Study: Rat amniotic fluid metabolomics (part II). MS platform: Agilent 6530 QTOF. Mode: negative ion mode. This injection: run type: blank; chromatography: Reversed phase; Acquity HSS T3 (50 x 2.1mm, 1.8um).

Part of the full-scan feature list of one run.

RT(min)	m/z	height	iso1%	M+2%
18.05	329.235	2.0e3	30	-
18.05	437.146	1.8e3	-	-
18.07	455.228	5.7e3	30	-
18.07	257.819	1.5e3	-	-
18.09	533.239	1.9e3	30	-
18.10	496.272	1.4e3	34	-
18.11	385.238	6.0e3	31	-
18.11	431.243	1.7e3	-	-
18.13	224.564	2.1e3	-	-
18.14	213.149	1.0e4	14	-
18.14	281.136	1.7e3	-	-
18.15	255.160	8.4e3	19	-
18.15	248.963	1.7e3	-	-
18.15	255.232	1.6e3	-	-
18.17	354.133	3.2e3	-	-
18.19	344.102	1.5e3	-	-
18.20	370.893	1.4e3	23	-
18.21	372.901	1.5e3	-	-
18.22	541.336	5.0e3	33	10
18.22	368.897	3.2e3	21	-
18.23	531.308	2.8e3	33	43
18.24	471.241	2.1e3	-	-
18.24	478.198	1.6e3	33	-
18.25	224.564	2.2e3	-	-
18.26	380.069	2.8e3	25	-
18.26	561.231	2.5e3	37	-
18.26	265.851	1.4e3	-	-
18.28	366.900	2.7e3	-	-
18.29	583.311	2.3e3	37	-
18.30	412.966	3.5e3	-	-
18.30	368.973	2.7e3	-	-
18.30	509.243	2.2e3	-	-
18.30	599.252	3.0e3	39	-
18.30	265.108	2.3e3	-	-
18.35	370.177	3.6e3	-	-
18.35	213.149	3.9e3	18	-
18.35	493.243	1.9e3	-	-
18.37	631.241	8.1e3	42	10
18.40	237.148	2.4e3	-	-
18.41	301.120	2.7e3	-	-
18.41	397.206	1.5e3	-	-
18.42	297.126	1.7e3	25	-
18.43	300.200	3.2e3	-	-
18.45	333.207	1.6e3	36	-
18.46	224.563	1.9e3	-	-
18.47	567.316	2.9e3	36	17
18.48	232.916	1.9e3	-	-
18.50	514.285	1.1e4	29	10
18.51	415.216	1.8e3	-	-
18.52	215.165	2.9e3	-	-
18.54	385.046	8.6e3	21	34
18.55	447.016	2.4e3	31	43
18.55	377.015	1.8e3	-	-
18.55	447.133	1.8e3	29	-
18.55	453.033	1.8e3	-	-
18.55	270.207	1.7e3	-	-
18.55	375.018	2.7e3	-	-
18.59	565.302	7.1e3	32	-
18.60	238.078	3.3e3	-	-
18.60	283.112	1.4e3	-	-
18.61	531.310	2.8e3	37	35
18.61	134.892	2.0e3	-	-
18.62	541.338	4.8e3	40	10
18.62	269.176	1.7e3	-	-
18.65	448.306	4.5e3	32	7
18.68	497.276	8.2e3	34	-
18.68	567.317	6.9e3	36	10
18.69	581.241	6.5e3	43	-
18.69	643.277	2.0e3	62	-
18.69	389.267	1.4e3	-	-
18.71	427.216	2.9e3	-	-
18.72	325.082	6.9e3	-	-
18.72	289.107	5.5e3	16	-
18.72	573.203	2.7e3	-	-
18.72	579.221	2.5e3	41	-
18.73	351.076	7.5e3	20	-
18.73	557.238	6.2e3	30	-
18.73	357.094	4.9e3	20	-
18.73	223.134	3.9e3	-	-
18.73	419.064	3.6e3	20	18
18.73	327.081	2.5e3	14	-
18.73	341.048	2.3e3	-	-
18.73	347.065	2.1e3	24	31
18.73	595.184	1.9e3	30	-
18.73	268.270	1.8e3	-	-
18.73	367.048	1.6e3	-	-
18.73	487.051	1.6e3	-	-
18.74	527.190	2.0e3	-	-
18.74	134.888	1.9e3	-	-
18.76	431.231	1.6e3	35	-
18.77	565.301	3.7e3	42	-
18.77	249.148	2.3e3	22	-
18.78	134.892	1.9e3	-	-
18.78	370.877	1.5e3	24	-
18.81	253.083	7.0e3	16	-
18.81	368.891	1.4e3	-	-
18.82	161.026	1.9e3	-	-
18.85	465.250	5.0e3	30	-
18.86	329.234	3.9e3	21	-
18.86	510.254	3.2e3	-	-
18.86	351.217	2.5e3	-	-
18.87	509.272	4.3e3	-	-
18.90	341.098	3.8e3	16	-
18.90	489.272	1.6e3	-	-
18.90	511.261	1.5e3	-	-
18.91	403.070	3.0e3	27	-
18.91	334.051	2.7e3	-	-
18.91	324.024	2.4e3	-	-
18.91	263.081	2.2e3	-	-
18.91	325.048	1.9e3	-	-
18.91	273.110	1.1e4	17	-
18.91	335.081	7.5e3	20	-
18.91	161.133	6.8e3	14	-
18.91	305.048	3.6e3	27	-
18.91	471.059	1.6e3	-	-
18.91	433.237	1.5e3	26	-
18.92	701.464	3.6e3	43	13
18.92	301.111	1.8e3	-	-
18.93	624.339	9.6e3	40	10
18.93	609.324	1.8e3	36	-
18.94	533.302	5.7e3	29	9
18.94	627.285	4.7e3	41	-
18.96	522.260	2.5e3	43	53
18.96	335.222	1.9e3	26	-
18.96	499.290	1.4e3	49	-
18.96	532.294	9.8e3	-	-
18.96	393.262	2.6e3	25	-
18.96	600.278	1.7e3	-	-
18.96	929.610	1.6e3	49	-
18.97	594.261	2.6e3	37	-
18.97	134.892	2.3e3	-	-
18.97	564.227	1.7e3	-	-
18.97	134.864	1.7e3	-	-
18.97	233.862	1.5e3	-	-
19.02	556.325	6.8e3	-	-
19.04	205.839	1.6e3	-	-
19.05	134.885	2.2e3	-	-
19.06	387.285	2.0e3	-	-
19.07	221.946	2.9e3	16	-
19.09	579.280	2.9e3	-	-
19.11	567.317	7.4e3	36	-
19.11	232.917	1.5e3	-	-
19.12	610.359	1.8e3	-	-
19.13	225.066	2.4e3	-	-
19.14	624.339	9.7e3	38	-
19.14	646.320	1.7e3	-	-
19.15	269.175	2.4e3	23	-
19.16	205.840	2.0e3	-	-
19.17	283.110	1.8e3	-	-
19.21	257.175	8.5e3	14	-
19.21	258.178	1.6e3	-	-
19.21	333.206	2.9e3	-	-
19.21	397.206	1.9e3	25	-
19.22	464.301	7.2e3	32	-
19.23	190.928	1.7e3	-	-
19.25	610.360	3.9e3	39	12
19.26	207.836	1.7e3	-	-
19.28	281.174	1.7e3	23	-
19.29	287.222	2.1e3	-	-
19.34	391.285	6.0e3	31	-
19.34	248.961	1.7e3	-	-
19.34	521.244	1.6e3	-	-
19.35	459.272	2.7e3	39	-
19.35	134.892	2.6e3	-	-
19.36	215.870	1.7e3	-	-
19.37	510.253	8.5e3	39	-
19.38	211.169	1.7e3	-	-
19.39	489.271	3.3e3	26	15
19.39	583.312	2.1e3	38	-
19.39	400.224	1.5e3	-	-
19.39	255.231	1.5e3	-	-
19.41	293.176	1.7e3	-	-
19.41	399.221	6.3e3	-	-
19.42	546.297	6.4e3	28	42
19.42	646.320	2.7e3	54	-
19.43	265.852	1.7e3	-	-
19.44	641.354	2.5e3	35	13
19.45	255.822	1.8e3	-	-
19.46	493.243	3.5e3	33	-
19.46	134.889	2.7e3	-	-
19.46	313.238	1.7e3	20	-
19.46	279.866	1.6e3	-	-
19.47	566.332	3.3e3	38	-
19.48	609.313	1.6e3	-	-
19.49	224.062	7.5e3	-	-
19.49	371.192	1.7e3	-	-
19.50	471.243	6.1e3	33	13
19.50	134.893	2.7e3	-	-
19.50	427.215	1.5e3	-	-
19.51	288.619	1.8e3	-	-
19.51	281.171	1.5e3	-	-
19.52	580.323	2.6e3	32	-
19.53	587.306	1.9e3	32	-
19.54	280.622	2.1e3	-	-
19.55	995.658	1.6e3	68	59
19.56	335.222	6.0e3	25	7
19.58	254.623	4.1e3	-	-
19.59	311.223	6.1e3	23	-
19.59	232.915	1.8e3	-	-
19.60	627.374	3.7e3	31	11
19.60	134.887	2.8e3	-	-
19.60	459.273	1.7e3	37	-
19.60	391.285	1.6e3	34	-
19.65	523.328	3.2e3	42	-
19.65	243.197	2.6e3	22	-
19.65	351.218	2.1e3	34	-
19.66	513.295	2.3e3	31	-
19.66	224.564	2.1e3	-	-
19.66	359.223	1.9e3	21	-
19.66	239.082	1.6e3	-	-
19.67	242.944	6.3e3	-	-
19.67	372.901	1.6e3	-	-
19.68	411.203	6.0e3	29	9
19.69	238.078	3.6e3	-	-
19.70	433.281	3.3e3	32	-
19.71	433.278	3.0e3	35	-
19.71	495.296	9.4e3	32	8
19.71	498.930	9.1e3	-	-
19.71	528.264	8.9e3	34	-
19.71	307.154	1.5e3	-	-
19.71	313.237	1.5e3	-	-
19.72	453.284	2.3e3	30	-
19.74	233.862	1.6e3	-	-
19.75	615.243	2.9e3	37	15
19.76	613.230	7.4e3	53	-
19.77	484.268	4.8e3	33	-
19.79	425.202	1.9e3	-	-
19.80	656.344	1.8e3	51	-
19.80	471.251	1.6e3	-	-
19.81	271.192	1.6e3	-	-
19.82	433.260	3.5e3	30	-
19.82	295.191	1.9e3	-	-
19.83	345.168	1.9e3	37	24
19.85	110.976	2.5e3	-	-
19.85	462.964	1.6e3	-	-
19.86	314.939	8.8e3	17	109
19.86	335.222	6.0e3	21	-
19.86	271.064	2.5e3	-	-
19.86	570.301	1.5e3	-	-
19.86	290.038	1.6e3	-	-
19.87	301.096	3.1e3	-	-
19.87	318.933	3.1e3	-	-
19.87	171.138	2.2e3	-	-
19.87	369.086	1.8e3	-	-
19.88	651.484	4.6e3	39	-
19.88	300.067	2.9e3	-	-
19.89	528.346	6.6e3	-	-
19.89	604.203	2.7e3	31	68
19.89	627.374	2.6e3	31	-
19.89	542.332	1.7e3	49	-
19.90	611.289	2.9e3	45	-
19.90	495.294	2.2e3	-	-
19.91	815.247	1.7e3	-	-
19.91	624.260	1.6e3	-	-
19.91	134.890	3.1e3	-	-
19.92	641.355	3.1e3	42	-
19.93	332.905	7.1e3	14	108
19.93	336.899	4.1e3	21	24
19.93	290.911	1.8e3	-	-
19.95	491.297	1.5e3	-	-
19.98	335.222	8.3e3	26	-
20.00	528.178	4.7e3	34	-
20.01	232.916	1.5e3	-	-
20.05	279.866	1.7e3	-	-
20.07	249.186	4.0e3	23	-
20.07	375.189	2.1e3	-	-
20.07	517.304	1.6e3	-	-
20.08	343.157	1.7e3	-	-
20.09	627.374	3.2e3	40	-
20.10	345.133	7.4e3	24	-
20.10	134.892	3.2e3	-	-
20.10	407.102	2.7e3	25	-
20.10	335.104	2.6e3	-	-
20.10	275.165	1.6e3	30	-
20.10	247.171	1.6e3	-	-
20.11	311.222	3.3e3	-	-
20.11	146.929	1.6e3	-	-
20.11	556.324	2.6e3	35	-
20.12	499.293	9.8e3	33	-
20.13	466.258	2.1e3	26	-
20.14	566.278	2.3e3	-	-
20.15	601.323	7.3e3	39	-
20.15	307.191	2.0e3	-	-
20.16	604.325	3.1e3	40	18
20.18	437.290	3.0e3	36	-
20.18	283.263	1.6e3	-	-
20.19	391.285	6.4e3	27	-
20.19	430.295	2.9e3	-	-
20.20	136.892	1.6e3	-	-
20.21	591.176	4.3e3	36	-
20.21	597.198	2.7e3	37	16
20.21	607.148	2.0e3	40	24
20.21	659.165	1.9e3	33	-
20.21	283.191	8.3e3	19	-
20.22	225.066	2.7e3	-	-
20.25	627.375	1.0e4	-	-
20.25	195.139	6.8e3	16	-
20.25	447.263	2.0e3	-	-
20.26	313.238	6.3e3	19	-
20.26	295.190	3.8e3	22	-
20.26	397.221	2.1e3	26	-
20.26	283.262	1.6e3	-	-
20.26	281.139	5.5e3	18	-
20.26	349.128	2.6e3	-	-
20.27	350.210	7.1e3	26	-
20.28	582.340	1.7e3	37	-
20.29	271.192	1.5e3	-	-
20.32	332.905	5.2e3	18	-
20.32	628.376	3.8e3	-	-
20.32	290.912	3.1e3	-	-
20.33	292.908	1.7e3	-	-
20.34	334.902	6.3e3	18	60
20.34	503.322	1.9e3	-	-
20.35	646.252	4.2e3	38	-
20.35	508.261	3.7e3	29	-
20.35	288.916	2.5e3	-	-
20.35	714.240	1.6e3	49	-
20.36	578.265	7.8e3	37	11
20.36	484.284	7.3e3	33	37
20.36	919.604	5.8e3	55	21
20.36	134.889	2.9e3	-	-
20.36	547.227	1.5e3	-	-
20.36	548.232	8.5e3	44	20
20.36	506.267	8.4e3	-	-
20.36	584.283	5.0e3	-	-
20.36	568.241	2.2e3	30	-
20.36	574.253	1.9e3	43	37
20.37	162.839	2.2e3	-	-
20.38	160.842	1.8e3	-	-
20.39	265.852	1.5e3	-	-
20.41	528.178	7.4e3	32	-
20.41	608.344	6.6e3	36	12
20.42	405.228	2.2e3	31	-
20.42	491.288	1.6e3	-	-
20.44	453.285	9.4e3	34	6
20.44	443.257	5.6e3	28	38
20.44	475.268	3.7e3	32	-
20.44	537.241	1.8e3	-	-
20.45	241.180	3.3e3	18	-
20.45	249.149	1.8e3	-	-
20.46	604.324	3.4e3	42	15
20.48	295.190	2.9e3	-	-
20.49	243.196	3.2e3	20	-
20.50	549.268	3.0e3	42	-
20.51	132.943	1.7e3	-	-
20.54	136.892	1.6e3	-	-
20.55	427.261	2.6e3	36	43
20.55	510.266	1.9e3	-	-
20.56	459.274	4.4e3	32	-
20.56	521.244	1.9e3	-	-
20.56	566.279	1.5e3	-	-
20.56	500.292	2.3e3	-	-
20.61	625.360	6.3e3	41	14
20.61	343.994	2.0e3	-	-
20.64	378.918	1.6e3	-	-
20.65	269.212	1.9e3	-	-
20.66	207.836	1.7e3	-	-
20.67	264.838	1.5e3	-	-
20.68	589.299	1.9e3	42	-
20.70	136.891	1.7e3	-	-
20.70	279.867	1.6e3	-	-
20.71	604.324	1.8e3	-	-
20.71	606.337	1.8e3	40	-
20.71	377.270	1.5e3	-	-
20.72	548.232	4.7e3	47	18
20.72	201.889	1.6e3	-	-
20.73	578.265	4.9e3	33	-
20.73	506.266	4.8e3	34	37
20.73	897.621	3.6e3	69	-
20.73	584.284	2.8e3	38	11
20.73	646.253	2.7e3	38	-
20.73	479.303	2.1e3	34	-
20.73	507.265	2.0e3	-	-
20.73	919.604	1.6e3	64	-
20.73	568.234	1.4e3	-	-
20.75	315.254	5.8e3	18	-
20.75	219.847	1.7e3	-	-
20.76	285.207	3.0e3	13	-
20.76	233.861	2.0e3	-	-
20.76	367.194	4.7e3	30	-
20.76	307.191	1.8e3	-	-
20.78	611.379	3.6e3	42	12
20.79	225.066	2.1e3	30	-
20.80	205.840	1.8e3	-	-
20.81	620.340	1.8e3	-	-
20.81	982.991	1.5e3	-	-
20.81	309.205	1.9e3	-	-
20.82	597.362	2.0e3	32	-
20.83	445.295	3.3e3	31	14
20.84	431.316	6.7e3	29	-
20.84	341.268	1.6e3	37	-
20.86	146.931	1.5e3	-	-
20.86	607.345	1.6e3	-	-
20.87	606.338	1.7e3	-	-
20.90	248.959	1.7e3	-	-
20.90	288.619	1.6e3	-	-
20.92	317.212	1.9e3	-	-
20.93	132.942	1.9e3	-	-
20.93	232.915	1.9e3	-	-
20.94	102.954	3.0e3	-	-
